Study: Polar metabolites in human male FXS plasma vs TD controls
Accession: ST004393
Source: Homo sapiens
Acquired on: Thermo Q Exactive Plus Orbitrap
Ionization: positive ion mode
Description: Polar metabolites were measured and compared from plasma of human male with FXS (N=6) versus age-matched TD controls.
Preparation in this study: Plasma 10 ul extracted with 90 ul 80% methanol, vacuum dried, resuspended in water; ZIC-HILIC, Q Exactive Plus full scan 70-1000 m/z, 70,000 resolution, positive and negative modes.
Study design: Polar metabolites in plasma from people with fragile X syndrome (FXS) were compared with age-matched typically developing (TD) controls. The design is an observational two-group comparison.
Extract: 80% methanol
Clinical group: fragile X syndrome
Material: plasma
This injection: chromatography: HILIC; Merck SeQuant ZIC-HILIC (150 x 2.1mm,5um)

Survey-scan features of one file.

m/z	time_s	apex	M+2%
144.121	325	6.0e5	-
124.087	326	5.8e6	-
219.170	326	2.2e6	-
161.092	326	6.0e5	-
136.062	328	5.2e6	-
168.077	328	1.6e6	-
95.061	328	1.3e6	-
76.076	329	3.8e6	-
202.118	331	1.0e6	-
186.112	332	2.9e6	-
85.029	332	9.4e5	-
74.097	333	6.4e6	-
105.102	333	5.6e6	-
123.055	333	2.9e6	-
104.118	333	1.8e6	-
204.123	335	8.5e7	1
130.086	335	3.2e7	1
84.081	335	7.4e6	-
131.090	335	2.1e6	-
122.081	336	8.3e6	-
124.087	336	3.4e6	-
239.106	336	8.6e5	-
162.112	336	5.5e5	-
86.097	338	1.3e7	-
106.086	338	1.7e6	-
193.155	338	9.9e5	-
139.119	338	9.3e5	-
92.111	338	7.7e5	-
118.079	339	9.1e5	-
118.081	341	3.0e6	-
87.092	341	1.2e6	-
118.095	341	9.9e5	-
118.080	341	8.5e5	-
118.077	341	7.2e5	-
119.090	342	3.4e7	1
133.032	342	2.3e6	-
118.086	343	6.0e8	-
150.058	343	6.8e6	-
156.042	345	4.3e6	-
257.147	345	2.7e6	-
235.165	345	2.6e6	-
273.121	345	2.2e6	-
138.102	345	1.9e6	-
140.068	345	1.4e6	-
164.092	345	7.0e5	-
130.159	346	1.8e6	-
118.093	346	8.9e5	-
104.053	346	8.7e5	-
188.070	348	2.4e7	-
205.097	348	1.4e7	-
88.076	348	7.0e6	-
104.107	348	4.8e6	-
156.072	348	1.1e6	-
118.073	348	7.0e5	-
234.077	349	2.1e6	-
146.060	349	1.2e6	-
126.103	349	9.8e5	-
141.102	349	9.1e5	-
159.091	349	8.3e5	-
249.061	349	5.8e5	-
90.092	351	4.6e6	-
130.159	351	2.1e6	-
72.081	351	1.5e6	-
145.133	351	8.5e5	-
144.081	352	6.6e5	-
127.087	353	1.0e6	-
130.159	355	2.4e6	-
140.118	355	1.4e6	-
123.040	355	6.3e5	-
113.107	356	2.5e6	-
138.102	356	2.3e6	-
129.102	356	9.0e5	-
88.076	358	7.9e6	-
74.097	358	6.3e6	-
123.055	358	3.0e6	-
139.050	359	3.1e6	-
138.055	361	6.6e6	3
138.102	361	2.7e6	-
126.103	361	1.1e6	-
123.040	362	6.1e5	-
119.016	362	6.0e5	-
90.092	363	1.2e6	-
88.076	368	9.0e6	-
157.061	368	2.1e6	-
126.103	368	1.3e6	-
122.081	369	1.1e7	-
105.102	369	8.0e6	-
171.113	369	3.4e6	-
104.118	369	2.4e6	-
87.092	369	1.5e6	-
127.087	369	1.4e6	-
115.087	369	1.4e6	-
129.102	369	1.1e6	-
115.123	369	1.0e6	-
120.066	369	9.1e5	-
88.076	371	8.9e6	-
282.119	372	1.3e6	-
140.118	373	1.7e6	-
138.102	375	2.5e6	-
104.071	376	8.4e6	-
72.081	376	3.6e6	-
130.086	378	1.6e6	-
127.087	378	1.2e6	-
148.097	378	1.2e6	-
95.061	379	1.1e6	-
72.081	381	1.3e7	-
136.062	381	6.4e6	-
123.055	381	3.1e6	-
138.102	381	2.7e6	-
119.090	382	2.4e6	-
160.097	383	7.9e6	-
205.118	383	1.3e6	-
192.074	383	5.8e5	-
170.092	385	2.9e7	-
124.087	385	6.4e6	-
213.098	385	1.1e6	-
116.071	385	8.1e5	-
72.081	386	2.7e7	-
130.086	386	4.3e6	-
129.102	386	2.6e6	-
168.069	386	1.2e6	-
84.081	386	1.0e6	-
109.076	386	6.7e5	-
123.103	386	6.5e5	-
118.086	388	6.1e7	-
87.092	388	1.5e6	-
126.103	389	1.6e6	-
194.084	389	8.0e5	-
104.118	391	2.5e6	-
140.118	391	1.8e6	-
130.159	391	1.1e6	-
127.087	392	1.3e6	-
146.081	392	6.4e5	-
144.102	393	1.4e6	-
70.066	395	3.6e6	-
123.055	395	3.0e6	-
90.092	395	1.3e6	-
121.087	396	1.8e6	-
87.092	396	1.5e6	-
116.066	398	8.2e5	-
178.122	399	8.3e6	-
113.107	399	5.7e6	-
138.102	399	4.5e6	-
147.113	399	2.5e6	-
140.118	399	1.8e6	-
250.051	399	1.6e6	-
111.092	399	1.0e6	-
139.123	399	9.1e5	-
154.134	399	6.4e5	-
100.112	399	6.1e5	-
70.066	401	1.4e7	-
90.092	401	2.7e6	-
87.092	401	1.4e6	-
176.128	401	7.9e5	-
74.079	401	5.9e5	-
116.071	402	2.1e8	-
117.068	403	8.7e5	-
157.097	403	5.6e5	-
121.087	405	4.7e6	-
124.087	405	2.6e6	-
136.076	405	2.4e6	-
116.067	405	1.6e6	-
203.139	405	1.4e6	-
95.061	405	1.1e6	-
170.092	406	4.3e7	-
70.066	406	1.4e7	-
182.081	408	6.7e6	-
123.044	408	1.2e6	-
189.123	408	6.6e5	-
165.054	409	2.2e6	-
119.049	409	7.4e5	-
147.044	409	5.9e5	-
188.101	409	5.4e5	-
88.076	411	8.2e6	-
126.103	411	2.7e6	-
241.154	411	9.4e5	-
97.076	411	5.7e5	-
136.062	412	5.6e6	-
138.102	412	4.0e6	-
125.071	412	2.9e6	-
124.087	412	2.5e6	-
224.128	412	1.9e6	-
140.118	412	1.7e6	-
87.092	412	1.4e6	-
127.087	412	1.0e6	-
205.118	413	8.6e6	-
194.117	413	1.3e6	-
143.081	415	2.1e6	-
131.118	415	1.4e6	-
74.097	416	6.9e6	-
88.076	419	8.8e6	-
229.154	419	7.6e6	-
233.124	419	6.8e5	-
105.102	421	7.6e6	-
124.087	421	2.5e6	-
249.108	421	2.3e6	-
146.117	421	1.7e6	-
123.040	421	8.0e5	-
139.018	422	6.0e5	-
86.097	423	1.4e6	-
162.091	423	8.0e5	-
162.112	426	6.5e8	1
105.103	426	6.6e6	-
136.062	426	4.1e6	-
138.102	426	2.4e6	-
163.109	426	2.2e6	-
102.092	426	1.7e6	-
103.039	426	9.4e5	-
162.103	429	1.5e6	-
162.178	429	7.7e5	-
146.117	431	1.9e7	-
160.133	431	1.2e7	6
144.102	432	1.9e6	-
175.107	433	3.3e6	-
126.102	433	8.3e5	-
115.123	435	7.5e5	-
162.093	435	7.2e5	-
166.053	435	6.4e5	-
162.135	435	6.0e5	-
125.071	438	1.6e6	-
124.087	439	2.3e6	-
131.118	441	1.1e6	-
118.086	442	2.1e7	-
104.107	442	3.5e6	-
168.069	442	1.1e6	-
259.092	442	7.8e5	-
191.102	443	5.6e6	-
123.055	443	4.4e6	-
194.102	443	3.0e6	-
276.195	443	7.1e5	-
113.107	445	3.2e6	-
252.144	445	8.2e5	-
276.144	445	7.8e5	-
213.098	446	2.6e6	-
214.091	446	1.6e6	-
158.154	452	6.4e5	-
90.055	453	2.0e6	-
212.095	455	3.5e7	-
189.123	455	9.5e5	-
136.062	456	7.1e6	-
111.092	456	1.0e6	-
269.107	456	6.4e5	-
134.081	456	5.6e5	-
174.087	458	5.8e5	-
88.076	459	7.7e6	-
205.082	459	5.3e6	-
235.092	461	5.4e6	-
74.097	462	6.2e6	-
140.118	462	2.2e6	-
124.087	462	2.0e6	-
87.092	462	1.6e6	-
146.081	462	1.4e6	-
130.159	462	8.3e5	-
122.081	463	9.5e6	-
111.055	463	1.0e6	-
227.063	463	9.7e5	-
115.123	463	6.3e5	-
120.066	466	1.3e7	-
74.061	466	3.6e6	-
127.087	466	1.6e6	-
126.103	466	1.5e6	-
177.102	466	5.6e5	-
102.055	468	3.6e6	-
138.102	468	2.6e6	-
140.118	468	2.3e6	-
83.061	468	2.1e6	-
95.061	468	1.9e6	-
141.102	468	1.2e6	-
195.113	468	9.4e5	-
212.139	468	7.4e5	-
213.123	468	7.3e5	-
144.113	468	6.5e5	-
230.149	468	6.2e5	-
86.060	468	6.1e5	-
88.076	469	1.1e7	-
114.066	469	1.2e6	-
70.066	469	6.4e5	-
297.005	469	6.3e5	-
156.077	471	1.2e8	1
110.071	471	3.6e7	-
105.102	471	9.5e6	-
162.097	471	5.5e6	-
93.045	471	1.3e6	-
115.088	471	1.2e6	-
203.175	471	9.6e5	-
166.097	471	7.8e5	-
107.090	471	6.2e5	-
318.129	471	6.1e5	-
178.058	472	5.4e6	-
111.055	472	5.1e6	-
87.092	472	2.8e6	-
157.074	472	1.2e6	-
112.087	472	1.1e6	-
220.108	472	8.7e5	-
250.093	472	5.9e5	-
106.086	475	1.5e7	-
90.055	475	9.5e6	-
104.118	475	4.6e6	-
133.074	475	2.0e6	-
72.081	475	1.8e6	-
132.066	476	2.9e7	1
202.097	476	6.7e5	-
114.055	476	6.6e5	-
132.077	479	2.9e8	1
114.066	479	6.3e6	-
258.110	479	5.1e6	-
133.074	479	3.5e6	-
86.060	479	3.4e6	-
90.055	480	1.4e7	-
280.091	480	1.5e6	-
343.164	480	5.7e5	-
203.052	482	1.8e6	-
127.087	482	1.6e6	-
154.058	482	1.5e6	-
281.029	482	5.6e5	-
129.066	483	5.2e7	1
83.061	483	7.4e6	-
234.077	483	7.2e6	4
104.107	483	5.2e6	-
136.048	483	2.4e6	-
230.095	483	1.3e6	-
140.068	483	1.1e6	-
170.032	483	1.0e6	-
965.602	483	6.7e5	-
252.077	483	6.0e5	-
250.050	485	2.4e6	-
156.042	485	1.1e6	-
309.129	485	1.0e6	-
217.129	485	8.6e5	-
965.378	485	5.5e5	-
84.045	486	1.3e7	-
130.069	486	2.2e6	-
72.081	486	1.6e6	-
979.607	486	7.4e5	-
331.110	486	7.1e5	-
169.058	488	1.2e7	-
151.048	488	2.6e6	-
152.032	488	1.5e6	-
979.941	488	6.2e5	-
147.070	488	6.0e5	-
229.118	489	6.9e6	-
280.186	489	8.1e5	-
114.103	489	7.7e5	-
130.044	489	5.4e5	-
152.118	492	8.5e5	-
979.718	492	6.9e5	-
185.032	492	5.7e5	-
130.050	493	1.3e8	1
147.076	493	1.3e8	1
84.045	493	3.2e7	-
148.079	493	7.5e6	-
131.053	493	7.3e6	-
171.076	493	3.1e6	-
126.022	493	2.4e6	-
86.060	493	2.0e6	-
153.066	493	9.8e5	-
211.107	493	6.9e5	-
128.071	493	6.3e5	-
194.128	493	5.9e5	-
103.087	493	5.4e5	-
101.071	495	2.9e6	-
148.073	495	1.0e6	-
136.062	496	3.1e6	-
365.105	497	1.2e6	-
190.118	497	9.1e5	-
239.063	497	7.7e5	-
177.087	500	4.9e6	-
133.061	500	2.4e6	-
314.095	500	9.5e5	-
122.081	502	5.7e6	-
189.087	502	2.1e6	-
217.082	503	1.1e7	1
292.113	503	1.0e6	-
132.065	506	3.3e6	-
97.992	510	1.9e6	-
247.092	510	1.5e6	-
328.081	510	1.4e6	-
73.274	510	1.0e6	-
293.097	512	4.9e8	2
331.044	512	2.8e8	2
661.081	512	4.6e7	5
372.071	512	2.0e7	2
496.063	512	1.1e7	-
132.065	512	6.5e6	-
335.037	512	6.3e6	-
991.118	512	2.8e6	11
287.055	512	2.6e6	-
73.453	512	2.3e6	-
665.074	512	1.9e6	-
410.018	512	1.4e6	-
350.018	512	1.2e6	-
515.036	512	1.1e6	-
498.059	512	1.0e6	-
339.034	512	7.4e5	-
114.055	512	7.1e5	-
73.452	512	6.3e5	-
171.959	512	6.1e5	-
623.134	512	5.7e5	-
315.067	513	1.6e7	14
160.060	513	1.5e7	1
